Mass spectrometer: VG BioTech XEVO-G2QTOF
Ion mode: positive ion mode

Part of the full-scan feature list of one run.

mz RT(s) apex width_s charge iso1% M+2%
107.949 37 1.3e2 6 - - -
142.963 39 3.3e2 4 - - -
145.956 39 1.2e2 4 - - -
182.984 40 3.5e2 3 - - -
169.979 40 1.2e2 3 - - -
143.958 41 2.4e2 5 - - -
163.936 41 2.3e2 3 - - -
184.982 41 2.2e2 7 - - -
117.933 41 1.3e2 2 - - -
145.930 41 1.8e2 6 - - -
182.988 41 1.5e2 3 - - -
94.045 44 4.6e2 6 - - -
106.999 44 2.4e2 3 - - -
123.040 44 1.9e2 4 - - -
95.044 44 1.4e2 5 - - -
131.129 48 4.4e2 7 - - -
171.111 52 3.2e2 11 - - -
109.027 53 3.3e2 12 - - -
87.043 55 2.4e2 8 - - -
173.021 56 5.1e2 7 - - -
143.082 56 3.4e2 3 - - -
291.054 56 3.2e2 4 - - -
133.050 56 2.7e2 8 - - -
101.057 56 2.5e2 6 - - -
365.107 56 1.6e2 5 - - -
206.100 58 5.2e2 8 - - -
163.064 58 5.0e2 6 - - -
476.163 58 4.7e2 3 - - -
172.100 58 4.5e2 7 - - -
84.081 58 4.3e2 4 - - -
426.045 58 3.8e2 5 - - -
186.079 58 3.8e2 7 - - -
201.088 58 3.6e2 3 - - -
189.123 58 3.3e2 7 - - -
218.136 58 2.8e2 4 - - -
185.130 58 2.8e2 5 - - -
168.065 58 2.8e2 8 - - -
109.031 58 2.3e2 9 - - -
159.112 58 2.0e2 6 - - -
168.991 58 2.0e2 5 - - -
